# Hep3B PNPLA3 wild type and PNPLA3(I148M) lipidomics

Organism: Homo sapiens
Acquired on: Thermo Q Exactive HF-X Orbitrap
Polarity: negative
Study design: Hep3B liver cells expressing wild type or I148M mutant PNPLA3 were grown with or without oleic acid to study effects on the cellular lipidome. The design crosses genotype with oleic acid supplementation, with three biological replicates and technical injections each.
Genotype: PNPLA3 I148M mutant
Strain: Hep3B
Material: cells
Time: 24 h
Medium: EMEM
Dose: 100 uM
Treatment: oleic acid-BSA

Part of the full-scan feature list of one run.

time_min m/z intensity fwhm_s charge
2.70 513.3685 1.3e6 9 1
2.72 572.3836 7.8e5 10 -
2.73 566.3459 3.7e6 11 1
2.76 485.3374 6.2e6 6 1
2.76 248.9600 2.5e6 27 1
2.76 226.9780 5.3e5 29 1
2.76 484.3312 4.5e5 6 -
2.80 478.2935 3.2e6 7 1
3.96 226.9780 5.6e5 44 -
3.98 568.3615 1.0e7 12 1
3.98 508.3402 1.0e6 11 1
3.99 212.9786 3.7e5 30 -
4.04 480.3091 4.7e6 7 1
4.04 248.9600 4.1e6 23 1
4.04 401.2904 5.2e5 6 1
4.08 594.3772 4.1e5 13 1
4.15 506.3247 3.5e5 8 1
5.35 793.6287 9.6e5 18 -
5.43 859.5871 7.5e5 16 -
5.43 384.9350 7.0e5 18 -
5.46 248.9601 7.1e6 17 1
5.46 745.6100 3.6e6 13 1
5.46 281.2484 3.2e6 11 1
5.46 725.6413 1.2e6 13 1
5.46 226.9780 7.8e5 28 -
5.46 381.1736 5.4e5 10 1
5.46 232.9862 4.2e5 17 -
5.46 735.5814 3.9e5 16 1
5.46 397.1684 3.7e5 8 1
5.46 327.2538 3.5e5 12 -
5.48 813.5973 3.9e6 18 1
5.48 762.6000 1.3e6 16 1
5.48 860.5900 5.3e5 16 -
5.49 794.6319 4.8e5 18 1
5.93 465.3040 1.6e6 7 1
6.20 813.5975 1.0e6 27 1
6.23 793.6289 3.7e5 17 1
6.50 231.9313 1.4e6 4 -
7.13 813.5974 2.7e6 10 1
7.13 745.6103 1.1e6 75 1
7.13 793.6287 8.6e5 10 1
7.13 762.6003 6.6e5 50 1
7.13 859.5872 6.6e5 10 1
7.13 384.9351 5.3e5 10 1
7.48 865.5026 1.6e6 6 1
7.90 817.5028 4.1e5 7 1
8.06 776.4991 4.1e5 7 1
8.40 381.3373 3.8e5 6 1
8.59 446.3762 4.7e5 9 1
8.76 793.5026 5.6e5 6 1
8.79 1066.6527 3.6e5 7 1
8.81 855.5028 3.7e5 6 1
8.82 384.9350 3.5e5 29 1
8.85 769.5712 7.1e5 24 1
8.90 226.9780 8.1e5 74 -
8.91 248.9600 4.9e6 76 -
8.93 819.5181 1.3e7 7 1
8.93 881.5182 3.4e6 5 1
8.93 813.5974 3.1e6 8 1
8.93 793.6285 1.3e6 6 1
8.93 659.5120 4.2e5 13 -
8.93 887.5056 4.0e5 6 1
8.93 212.9786 3.5e5 65 -
8.97 719.5344 5.9e6 12 1
9.17 1151.7049 8.7e5 7 1
9.17 769.5709 7.3e5 29 1
9.20 722.4978 2.0e6 15 1
9.22 745.5501 1.3e7 11 1
9.22 685.5277 7.6e5 11 1
9.22 813.5379 5.2e5 13 1
9.23 795.5183 1.3e6 6 1
9.23 734.4765 1.1e6 7 1
9.30 778.5142 1.1e6 6 1
9.34 821.5337 7.0e5 7 -
9.39 940.5669 6.6e5 7 1
9.40 881.5184 1.2e6 6 1
9.42 771.5181 2.2e6 8 1
9.42 761.4952 1.2e6 14 -
9.43 848.5444 1.9e6 14 1
9.48 798.5294 9.0e5 14 1
9.51 748.5133 6.7e6 15 1
9.52 907.5338 2.6e6 6 1
9.54 760.4916 2.3e6 15 -
9.58 806.4976 2.0e6 9 1
9.60 710.4765 4.2e5 8 1
9.71 832.5133 4.0e6 8 -
9.74 786.5070 4.6e5 7 1
9.75 857.5181 1.1e7 5 1
9.75 925.5057 4.0e5 6 1
9.76 1271.7464 1.7e6 7 1
9.78 736.4918 1.8e6 7 1
9.78 673.5279 4.1e5 9 1
9.80 733.5500 7.0e6 10 1
9.81 774.5289 8.7e6 22 1
9.81 686.4759 3.5e5 11 1
9.83 821.5337 8.6e5 8 1
9.83 797.5340 5.8e5 9 -
9.85 833.5181 4.0e6 9 1
9.87 883.5339 7.7e7 7 1
9.87 745.6099 2.3e6 8 1
9.87 951.5210 2.1e6 8 1
9.87 725.6413 1.1e6 9 1
9.87 1768.0725 9.1e5 4 1
9.87 231.9311 5.2e5 10 -
9.87 299.9188 3.5e5 10 -
9.89 719.4867 8.2e5 19 1
9.89 762.6001 4.8e5 12 1
9.89 1019.5079 4.7e5 9 1
9.94 782.4976 1.6e6 8 1
9.94 732.4822 1.3e6 10 1
9.96 718.4817 3.6e5 6 -
9.97 909.5497 1.5e6 6 1
10.00 248.9600 3.7e6 40 1
10.00 712.4922 4.2e5 8 1
10.05 859.5342 2.7e6 7 1
10.07 808.5133 5.5e6 8 1
10.07 800.5447 2.6e6 29 1
10.07 758.4977 2.6e6 11 1
10.07 736.5172 6.0e5 10 1
10.11 745.5029 1.1e6 15 1
10.14 824.5448 6.7e6 14 1
10.14 1068.6682 5.9e6 8 1
10.14 1136.6553 4.2e5 7 1
10.16 834.5284 7.1e5 10 1
10.16 1022.6614 4.2e5 8 1
10.18 762.5301 6.9e5 6 1
10.25 850.5602 6.6e6 12 1
10.25 784.5133 8.2e5 9 1
10.26 736.4922 1.1e7 7 1
10.26 828.5625 2.0e6 5 1
10.26 804.4791 4.3e5 6 1
10.26 823.5500 4.3e5 8 -
10.32 812.5450 4.0e5 12 1
10.34 859.5344 1.2e6 6 1
10.37 762.5067 2.2e7 8 1
10.37 729.6152 5.9e6 15 1
10.37 747.5179 2.7e6 8 1
10.37 799.6089 1.4e6 15 1
10.37 830.4942 7.3e5 9 1
10.37 719.5862 4.8e5 14 1
10.38 747.6097 6.1e5 14 1
10.38 843.5921 5.7e5 14 -
10.40 820.5133 4.4e5 8 1
10.41 771.5182 4.7e5 7 1
10.42 883.5340 3.9e6 6 1
10.42 622.4660 2.1e6 9 1
10.42 554.4785 1.4e6 8 1
10.44 797.6024 9.2e6 17 1
10.44 838.5605 3.5e5 12 1
10.46 826.5596 1.4e6 19 1
10.46 906.6158 8.7e5 7 1
10.46 847.5339 4.5e5 7 1
10.47 885.5494 8.3e6 6 1
10.47 753.5413 9.4e5 8 1
10.49 383.3527 4.0e5 8 1
10.49 953.5366 3.9e5 5 1
10.50 909.5505 4.3e5 8 1
10.51 788.5457 1.6e6 13 1
10.53 813.5972 3.5e6 57 1
10.53 777.6336 2.7e6 13 1
10.53 793.6286 1.3e6 62 1
10.53 841.5212 8.3e5 10 1
10.55 773.5337 3.2e7 9 1
10.55 709.6463 2.0e6 14 1
10.55 726.6429 5.3e5 20 -
10.56 871.5342 2.9e6 6 1
10.56 738.5079 9.0e5 10 1
10.56 784.5136 7.2e5 10 1
10.56 1476.0980 4.8e5 5 1
10.57 750.5067 7.7e5 8 1
10.57 897.5497 3.8e5 6 1
10.62 747.5659 1.0e8 9 1
10.62 687.5432 6.0e6 9 1
10.62 815.5535 2.8e6 11 1
10.62 1450.1314 2.0e6 6 1
10.62 725.6416 1.1e6 12 -
10.62 747.9433 3.6e5 5 -
10.63 740.5467 1.5e7 7 1
10.65 739.5413 1.0e6 7 -
10.65 1443.1114 5.2e5 6 1
10.65 877.5242 4.6e5 11 1
10.66 580.4943 3.4e6 10 1
10.66 534.4885 3.5e5 8 1
10.68 810.5289 7.5e5 8 1
10.68 293.1756 4.2e5 40 -
10.71 648.4818 4.1e6 10 1
10.72 777.6337 1.3e6 5 1
10.75 473.2823 3.6e5 13 -
10.77 248.9600 1.0e7 10 1
10.77 850.5602 6.4e6 13 1
10.77 729.6152 6.1e6 17 1
10.77 773.5338 5.3e6 7 1
10.77 659.5133 1.5e6 5 1
10.77 747.6090 6.6e5 9 1
10.78 709.6466 1.2e6 11 -
10.78 365.3422 5.6e5 5 1
10.78 719.5861 4.4e5 11 1
10.80 799.5493 2.9e6 7 -
10.80 563.2276 6.3e5 7 1
10.80 505.3504 5.3e5 8 1
10.80 561.2272 4.5e5 7 -
10.80 560.2280 4.4e5 7 -
10.80 562.2286 3.7e5 7 -
10.81 782.6378 6.1e6 12 1
10.81 745.6102 2.8e6 11 1
10.81 738.5082 9.5e5 7 1
10.81 712.4924 8.0e5 6 1
10.81 732.4962 4.7e5 5 1
10.81 311.1685 4.5e5 8 1
10.81 473.3437 3.6e5 6 -
10.81 659.4659 3.5e5 7 1
10.83 744.5635 8.3e6 5 1
10.83 698.5573 8.6e5 5 1
10.83 759.5184 4.4e5 7 1
10.84 762.5079 3.9e7 10 1
10.84 818.5170 7.7e5 12 1
10.85 876.5758 7.0e6 11 1
10.85 812.5503 1.8e6 5 1
10.85 830.4953 8.4e5 10 1
10.87 797.6024 4.9e6 4 -
10.87 813.5973 2.1e6 5 -
10.87 793.6289 6.5e5 9 -
10.87 799.6086 5.8e5 5 -
10.87 648.4817 4.8e5 4 1
10.87 778.6356 4.6e5 5 -
10.87 1468.0344 3.6e5 7 1
10.91 750.5292 2.2e7 13 1
10.93 1494.0509 4.9e5 9 1
10.96 773.5814 3.3e6 11 1
10.96 911.5649 9.7e5 7 1
10.96 662.4765 5.3e5 9 1
11.00 788.5236 1.0e8 8 1
11.00 856.5108 1.9e6 9 1
11.00 885.5494 1.5e6 6 1
11.00 1578.0522 1.0e6 6 1
11.00 788.9291 3.9e5 4 1
11.02 1520.0676 1.6e6 8 1
11.02 795.0142 3.5e5 8 -
11.03 909.5487 2.2e6 6 1
11.03 214.3988 4.1e5 10 -
11.05 776.6107 6.5e5 13 -
11.09 1508.0890 1.7e6 10 1
11.10 776.5449 1.1e8 14 1
11.10 1558.1058 8.3e5 9 1
11.12 826.5604 2.9e7 10 1
11.12 844.5321 2.0e6 14 1
11.12 1535.1080 1.1e6 14 1
11.12 894.5474 5.6e5 9 1
11.13 716.5221 2.8e6 19 1
11.13 837.5413 4.3e5 14 -
11.13 214.4020 3.8e5 10 -
11.15 688.4921 6.7e6 11 1
11.16 1534.1048 1.2e6 13 -
11.16 1584.1208 6.5e5 10 1
11.18 734.4973 1.0e6 11 1
11.21 860.5453 7.3e5 8 -
11.21 920.5640 4.9e5 10 1
11.22 852.5759 2.5e7 11 1
11.22 743.5431 7.2e5 16 -
11.22 1593.0933 5.3e5 9 1
11.22 1610.1334 3.9e5 10 1
11.24 834.5291 1.3e7 9 1
11.24 929.5385 4.6e5 5 1
11.25 861.5495 3.4e7 6 1
11.25 1619.1092 5.2e5 6 1
11.25 841.5590 4.4e5 5 -
11.27 802.5604 7.6e7 19 1
11.27 749.5812 4.6e6 11 1
11.27 870.5479 1.4e6 17 1
11.27 636.4817 6.4e5 9 1
11.27 1560.1176 6.1e5 18 1
11.27 840.5539 4.9e5 8 -
11.28 738.5081 5.8e7 7 1
11.28 568.4943 1.5e6 7 1
11.28 1496.0686 1.1e6 8 1
11.30 806.4959 9.5e5 6 1
11.32 760.5134 1.3e7 11 1
11.32 1504.0354 5.5e5 4 1
11.35 911.5653 5.0e6 6 1
11.35 721.5029 1.1e6 8 1
11.35 878.5914 1.1e6 17 1
11.35 1522.0835 1.0e6 10 1
11.38 885.5498 1.6e8 6 1
11.38 231.9312 2.3e6 7 -
11.38 953.5369 1.5e6 6 1
11.38 1643.1101 8.4e5 7 1
11.38 893.2791 5.0e5 4 -
11.40 764.5236 1.3e8 9 1
11.40 1651.0790 2.4e6 5 1
11.40 832.5108 1.9e6 10 1
11.40 1530.0518 1.6e6 7 1
11.40 1772.1023 9.9e5 5 1
11.40 885.0725 5.2e5 4 1
11.40 877.9205 5.1e5 6 -
11.40 764.1413 4.9e5 6 1
11.40 758.4004 4.8e5 9 -
11.40 770.7211 4.7e5 6 -
11.40 894.4816 3.8e5 10 -
11.41 214.4026 5.2e5 5 -
11.44 747.5186 1.6e7 9 1
11.45 717.5176 4.2e5 10 -
11.48 786.5291 2.3e7 10 1
11.50 790.5390 1.7e7 7 1
11.50 714.5080 1.3e7 13 1
11.51 858.5268 4.1e5 7 1
11.53 896.5634 7.0e5 13 1
11.54 828.5761 2.3e7 15 1
11.56 861.5492 1.3e6 7 1
11.56 768.5553 4.6e5 10 1
11.56 782.4959 4.1e5 12 -
11.57 761.5794 1.1e6 14 1
11.60 773.5339 9.5e6 8 1
11.62 810.5291 1.5e7 9 1
11.63 740.5240 3.3e7 8 1
11.63 808.5111 1.1e6 10 1
11.67 746.5133 3.3e6 8 -
11.69 836.5442 5.0e6 10 1
11.74 764.5461 4.0e6 11 1
11.74 772.5290 1.4e6 10 -
11.74 797.5354 4.5e5 9 1
11.76 873.5495 3.6e5 7 1
11.78 796.5984 2.5e6 13 -
11.78 752.5236 9.2e5 11 1
11.79 797.6045 4.1e7 13 1
11.79 865.5916 1.4e6 13 1
11.79 737.5829 9.6e5 14 1
11.85 790.5619 1.2e7 14 1
11.85 1096.6997 6.0e5 8 1
11.87 858.5500 4.4e5 12 1
11.90 709.5520 4.1e6 7 1
11.94 775.5505 7.0e5 8 -
11.95 740.5241 8.4e6 11 1
11.95 801.5654 1.4e6 7 -
11.97 854.5915 4.1e6 20 1
11.97 702.5082 2.2e6 11 1
11.98 764.5232 1.5e7 8 1
11.98 832.5107 4.9e5 8 1
12.00 887.5655 8.1e6 7 1
12.01 911.5654 4.7e5 6 1
12.03 816.5767 6.2e6 19 1
12.06 766.5391 1.7e7 9 1
12.07 818.5834 8.6e5 19 -
12.08 728.5240 5.5e6 9 1
12.08 722.5134 1.6e6 8 1
12.11 840.5760 6.2e5 15 1
12.13 757.6464 3.7e5 9 1
12.14 582.5103 3.1e7 8 1
12.14 536.5045 2.6e6 8 1
12.16 650.4978 1.7e7 9 1
12.16 752.5238 9.7e6 8 1
12.16 778.5387 1.6e6 10 1
12.16 572.4815 1.4e6 9 1
12.16 599.5005 9.4e5 9 -
12.16 820.5112 4.1e5 8 1
12.17 748.5294 2.3e6 9 1
12.19 774.5289 1.5e6 11 1
12.22 814.6006 8.3e5 60 1
12.23 812.5450 6.7e6 11 1
12.23 899.5656 1.2e6 7 1
12.24 836.5439 1.1e6 11 1
12.29 248.9602 3.4e6 17 1
12.38 687.4971 1.0e6 12 1
12.41 813.5972 1.6e6 61 -
12.41 793.6289 7.0e5 63 1
12.42 713.5124 1.1e6 11 1
12.42 676.5134 1.1e6 7 1
12.42 842.5922 5.0e5 14 -
12.44 904.6072 1.1e6 6 1
12.44 843.5897 6.4e5 6 1
12.44 838.5975 4.5e5 11 1
12.45 775.5976 9.8e6 7 1
12.45 878.5916 2.8e6 6 1
12.45 608.5257 1.5e6 8 1
12.45 913.5812 1.2e6 6 1
12.45 715.5748 5.7e5 7 1
12.47 880.6068 3.7e6 7 1
12.47 846.5486 2.1e6 6 1
12.48 778.5607 9.5e7 6 1
12.48 718.5395 2.6e6 6 1
12.48 1512.1193 9.2e5 5 1
12.51 1538.1359 4.4e6 7 1
12.51 793.5576 2.2e6 11 1
12.51 214.4012 6.7e5 12 -
12.51 1606.1229 3.7e5 4 1
12.52 887.5649 2.1e6 6 1
12.52 906.6227 1.4e6 9 1
12.52 804.7160 6.2e5 8 -
12.52 1633.1433 5.8e5 9 -
12.52 821.5674 4.8e5 11 -
12.54 744.5551 7.3e6 11 1
12.54 804.4879 2.4e6 11 1
12.54 804.6467 2.3e6 11 1
12.54 804.9797 9.3e5 11 2
12.54 201.1434 6.6e5 12 -
12.54 804.4119 4.6e5 7 -
12.54 201.3945 4.1e5 12 -
12.55 816.5541 7.5e6 9 1
12.55 797.9702 1.3e6 10 -
12.55 811.2647 1.2e6 10 -
12.55 804.1736 9.6e5 14 3
